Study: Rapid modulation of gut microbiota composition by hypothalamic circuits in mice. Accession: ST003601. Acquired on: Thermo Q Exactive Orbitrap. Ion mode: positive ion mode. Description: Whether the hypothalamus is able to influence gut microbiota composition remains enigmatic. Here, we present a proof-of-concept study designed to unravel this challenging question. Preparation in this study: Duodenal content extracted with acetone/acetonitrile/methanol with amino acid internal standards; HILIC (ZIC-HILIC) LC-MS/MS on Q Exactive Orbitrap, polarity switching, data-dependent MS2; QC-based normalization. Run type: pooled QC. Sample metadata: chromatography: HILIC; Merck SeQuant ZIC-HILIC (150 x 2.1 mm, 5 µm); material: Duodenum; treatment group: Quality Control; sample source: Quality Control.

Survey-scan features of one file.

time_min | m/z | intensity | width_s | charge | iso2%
12.51 | 229.1182 | 1.6e5 | 32 | - | -
12.51 | 302.0632 | 1.4e5 | 23 | - | -
12.51 | 435.2708 | 1.4e5 | 32 | - | -
12.51 | 306.1293 | 1.4e5 | 32 | - | -
12.51 | 382.2442 | 1.4e5 | 13 | - | -
12.51 | 527.1577 | 1.1e5 | 13 | - | -
12.51 | 78.0455 | 7.2e4 | 81 | - | -
12.51 | 138.0550 | 6.1e4 | 29 | - | -
12.51 | 373.3137 | 5.6e4 | 87 | - | -
12.51 | 133.0990 | 5.2e4 | 20 | - | -
12.51 | 141.9583 | 4.8e4 | 26 | - | -
12.51 | 787.6016 | 4.6e4 | 16 | - | -
12.51 | 504.3181 | 3.8e4 | 19 | - | -
12.56 | 640.4388 | 9.2e5 | 13 | - | -
12.56 | 401.2868 | 4.5e5 | 16 | 1 | -
12.56 | 522.2027 | 3.9e5 | 13 | - | -
12.56 | 204.0866 | 2.7e5 | 23 | - | -
12.56 | 333.1401 | 2.1e5 | 13 | - | -
12.56 | 186.0760 | 5.0e4 | 49 | - | -
12.56 | 90.0325 | 4.1e4 | 16 | - | -
12.61 | 113.0709 | 2.9e5 | 55 | - | -
12.61 | 105.1104 | 5.0e4 | 52 | - | -
12.67 | 374.3263 | 3.9e4 | 13 | - | -
12.72 | 238.0449 | 1.7e6 | 16 | - | -
12.72 | 123.0552 | 8.8e5 | 23 | - | -
12.72 | 198.0525 | 8.8e5 | 10 | - | -
12.72 | 122.0811 | 6.0e5 | 16 | - | -
12.72 | 498.3396 | 5.6e5 | 23 | 1 | -
12.72 | 146.0923 | 2.9e5 | 16 | - | -
12.72 | 129.1022 | 2.7e5 | 26 | - | -
12.72 | 173.0209 | 1.9e5 | 13 | - | -
12.72 | 114.1000 | 1.5e5 | 33 | - | -
12.72 | 264.0967 | 1.4e5 | 16 | - | -
12.72 | 140.0106 | 1.0e5 | 13 | - | -
12.72 | 98.9841 | 9.3e4 | 20 | - | -
12.78 | 453.2817 | 1.3e6 | 13 | 1 | -
12.78 | 67.0418 | 5.0e5 | 42 | - | -
12.78 | 248.1238 | 4.5e5 | 23 | - | -
12.78 | 83.0578 | 4.4e5 | 55 | - | -
12.78 | 249.6732 | 2.9e5 | 16 | - | -
12.78 | 227.1443 | 2.9e5 | 13 | - | -
12.78 | 489.2299 | 2.0e5 | 13 | - | -
12.78 | 610.3556 | 1.6e5 | 13 | - | -
12.78 | 461.2346 | 1.2e5 | 16 | - | -
12.78 | 470.3332 | 9.2e4 | 39 | - | -
12.78 | 354.2129 | 8.9e4 | 13 | - | -
12.78 | 782.3782 | 8.5e4 | 13 | - | -
12.78 | 451.2658 | 7.0e4 | 16 | - | -
12.78 | 80.0369 | 6.5e4 | 129 | - | -
12.83 | 234.1082 | 6.2e5 | 13 | - | -
12.83 | 314.1230 | 5.1e5 | 13 | - | -
12.83 | 113.1073 | 2.3e5 | 16 | - | -
12.83 | 190.1436 | 1.0e5 | 97 | - | -
12.89 | 100.0757 | 1.5e6 | 87 | - | -
12.89 | 522.2027 | 7.5e5 | 13 | - | -
12.89 | 372.1874 | 1.4e5 | 13 | - | -
12.89 | 386.1852 | 9.1e4 | 13 | - | -
12.94 | 177.0869 | 1.2e6 | 13 | - | -
12.94 | 169.0970 | 1.1e6 | 29 | 1 | -
12.94 | 194.0480 | 6.2e4 | 39 | - | -
12.94 | 271.0743 | 5.5e4 | 20 | - | -
12.94 | 240.9246 | 4.8e4 | 13 | - | -
12.99 | 207.0974 | 1.4e6 | 13 | - | -
12.99 | 266.1594 | 9.4e5 | 16 | 1 | -
12.99 | 350.7334 | 7.7e5 | 13 | - | -
12.99 | 358.2079 | 6.1e5 | 16 | - | -
12.99 | 700.4597 | 5.7e5 | 13 | - | -
12.99 | 152.0705 | 2.8e5 | 36 | - | -
12.99 | 252.1439 | 1.5e5 | 16 | - | -
12.99 | 659.3865 | 7.4e4 | 20 | - | -
12.99 | 432.2797 | 4.6e4 | 45 | - | -
12.99 | 238.0991 | 4.6e4 | 55 | - | -
12.99 | 100.0393 | 4.5e4 | 39 | - | -
12.99 | 114.0468 | 4.0e4 | 32 | - | -
13.05 | 133.0607 | 1.7e6 | 13 | - | -
13.05 | 123.0552 | 1.4e6 | 13 | - | -
13.05 | 439.2657 | 4.3e5 | 16 | 1 | -
13.05 | 343.2083 | 2.7e5 | 13 | - | -
13.05 | 278.1343 | 2.0e5 | 13 | - | -
13.05 | 655.3681 | 1.3e5 | 13 | - | -
13.05 | 421.2554 | 1.1e5 | 19 | - | -
13.05 | 306.2786 | 9.4e4 | 39 | - | -
13.05 | 151.0865 | 9.2e4 | 84 | - | -
13.05 | 414.1979 | 9.0e4 | 16 | - | -
13.05 | 78.0459 | 8.9e4 | 35 | - | -
13.05 | 388.2535 | 7.3e4 | 26 | - | -
13.05 | 335.1554 | 7.0e4 | 26 | - | -
13.05 | 117.1023 | 5.9e4 | 71 | - | -
13.05 | 256.1751 | 5.4e4 | 87 | - | -
13.05 | 138.9952 | 5.3e4 | 62 | - | -
13.05 | 234.9563 | 4.8e4 | 26 | - | -
13.05 | 114.0848 | 4.2e4 | 36 | - | -
13.10 | 115.0632 | 1.6e6 | 65 | 1 | -
13.10 | 227.1249 | 1.5e6 | 36 | 1 | -
13.10 | 258.1097 | 8.2e5 | 13 | - | -
13.10 | 121.0648 | 5.4e5 | 39 | - | -
13.10 | 160.0756 | 3.3e5 | 22 | - | -
13.10 | 142.9480 | 2.3e5 | 29 | - | -
13.10 | 235.0922 | 1.9e5 | 16 | - | -
13.10 | 415.1928 | 1.5e5 | 19 | - | -
13.10 | 74.0713 | 1.1e5 | 29 | - | -
13.10 | 130.1086 | 9.4e4 | 100 | - | -
13.10 | 75.0998 | 8.0e4 | 90 | - | -
13.10 | 132.1127 | 8.0e4 | 23 | - | -
13.10 | 444.3173 | 7.3e4 | 29 | - | -
13.10 | 181.9881 | 6.2e4 | 29 | - | -
13.10 | 152.1070 | 6.2e4 | 225 | - | -
13.10 | 174.1124 | 5.9e4 | 13 | - | -
13.10 | 86.0236 | 4.6e4 | 61 | - | -
13.10 | 158.9218 | 4.1e4 | 26 | - | -
13.16 | 177.1022 | 4.7e5 | 22 | - | -
13.16 | 430.3023 | 2.1e5 | 13 | - | -
13.16 | 133.0969 | 2.0e5 | 35 | - | -
13.16 | 132.0964 | 1.6e5 | 22 | - | -
13.16 | 319.1245 | 1.4e5 | 13 | - | -
13.16 | 319.1605 | 1.1e5 | 16 | - | -
13.16 | 282.2788 | 8.0e4 | 39 | - | -
13.16 | 224.1127 | 6.4e4 | 26 | - | -
13.16 | 434.7794 | 6.3e4 | 22 | - | -
13.16 | 114.0808 | 5.6e4 | 39 | - | -
13.16 | 166.0975 | 5.5e4 | 26 | - | -
13.16 | 147.1128 | 5.3e4 | 87 | - | -
13.16 | 98.0713 | 5.0e4 | 39 | - | -
13.16 | 228.1339 | 4.0e4 | 45 | - | -
13.16 | 154.0973 | 4.0e4 | 48 | - | -
13.21 | 133.1052 | 1.7e6 | 94 | - | -
13.21 | 138.0913 | 1.4e6 | 22 | 1 | -
13.21 | 72.0808 | 1.0e6 | 32 | - | -
13.21 | 122.0964 | 1.0e6 | 97 | - | -
13.21 | 248.1238 | 7.5e5 | 13 | - | -
13.21 | 111.0442 | 5.0e5 | 22 | - | -
13.21 | 126.0550 | 5.0e5 | 29 | - | -
13.21 | 204.0978 | 4.9e5 | 19 | - | -
13.21 | 114.0986 | 3.4e5 | 52 | - | -
13.21 | 401.2866 | 2.8e5 | 16 | - | -
13.21 | 121.0761 | 2.3e5 | 13 | - | -
13.21 | 89.0709 | 2.2e5 | 29 | - | -
13.21 | 114.0728 | 2.0e5 | 87 | - | -
13.21 | 128.0818 | 1.8e5 | 507 | - | -
13.21 | 103.0865 | 1.6e5 | 26 | - | -
13.21 | 161.1072 | 1.6e5 | 22 | - | -
13.21 | 149.0743 | 1.5e5 | 26 | - | -
13.21 | 131.1179 | 1.4e5 | 39 | - | -
13.21 | 132.1072 | 1.4e5 | 26 | - | -
13.21 | 469.2764 | 1.4e5 | 16 | - | -
13.21 | 96.0444 | 1.2e5 | 87 | - | -
13.21 | 124.0587 | 1.1e5 | 39 | - | -
13.21 | 143.1179 | 1.0e5 | 22 | - | -
13.21 | 228.1956 | 1.0e5 | 26 | - | -
13.21 | 419.2417 | 9.9e4 | 19 | - | -
13.21 | 100.1120 | 9.5e4 | 42 | - | -
13.21 | 114.0764 | 8.3e4 | 64 | - | -
13.21 | 118.0907 | 7.9e4 | 32 | - | -
13.21 | 118.0818 | 6.7e4 | 81 | - | -
13.21 | 147.1152 | 5.2e4 | 26 | - | -
13.21 | 179.1178 | 5.2e4 | 22 | - | -
13.21 | 119.0832 | 5.1e4 | 19 | - | -
13.21 | 425.2497 | 5.0e4 | 23 | - | -
13.26 | 79.9897 | 9.7e5 | 13 | - | -
13.26 | 141.1134 | 9.6e5 | 16 | - | -
13.26 | 88.0757 | 9.3e5 | 22 | - | -
13.26 | 373.2805 | 5.2e5 | 32 | 1 | -
13.26 | 75.0571 | 3.0e5 | 22 | - | -
13.26 | 375.2232 | 1.9e5 | 13 | - | -
13.26 | 110.0599 | 1.7e5 | 84 | - | -
13.26 | 368.2289 | 1.5e5 | 19 | - | -
13.26 | 484.3240 | 1.5e5 | 16 | - | -
13.26 | 73.0761 | 1.5e5 | 19 | - | -
13.26 | 156.0767 | 1.2e5 | 52 | - | -
13.26 | 110.0709 | 7.8e4 | 26 | - | -
13.26 | 212.1490 | 7.2e4 | 84 | - | -
13.26 | 610.5392 | 5.6e4 | 61 | - | -
13.26 | 175.1162 | 5.1e4 | 26 | - | -
13.26 | 186.9810 | 5.1e4 | 61 | - | -
13.26 | 174.1237 | 4.7e4 | 19 | - | -
13.26 | 184.1079 | 4.1e4 | 36 | - | -
13.26 | 503.5013 | 4.0e4 | 26 | - | -
13.31 | 114.0622 | 8.3e5 | 58 | - | -
13.31 | 108.0682 | 5.3e5 | 22 | - | -
13.31 | 114.0716 | 4.7e5 | 135 | - | -
13.31 | 540.3134 | 3.7e5 | 13 | - | -
13.31 | 308.1446 | 7.5e4 | 19 | - | -
13.31 | 187.1441 | 7.1e4 | 22 | - | -
13.31 | 97.0397 | 6.5e4 | 94 | - | -
13.37 | 86.0712 | 5.6e5 | 190 | - | -
13.42 | 258.0022 | 8.1e5 | 16 | - | -
13.42 | 67.0418 | 5.6e5 | 80 | - | -
13.42 | 83.0580 | 4.9e5 | 45 | - | -
13.42 | 71.0723 | 4.3e5 | 10 | - | -
13.42 | 83.0805 | 2.5e5 | 52 | - | -
13.42 | 298.0643 | 1.3e5 | 16 | - | -
13.42 | 358.0344 | 1.2e5 | 16 | - | -
13.42 | 195.0876 | 8.6e4 | 48 | - | -
13.48 | 64.5264 | 1.8e6 | 13 | - | -
13.48 | 184.0732 | 1.7e6 | 16 | - | -
13.48 | 104.1070 | 1.3e6 | 13 | 1 | -
13.48 | 794.2972 | 8.1e5 | 13 | - | -
13.48 | 553.1685 | 5.5e5 | 13 | - | -
13.48 | 166.0618 | 2.3e5 | 13 | - | -
13.48 | 166.0264 | 2.1e5 | 13 | - | -
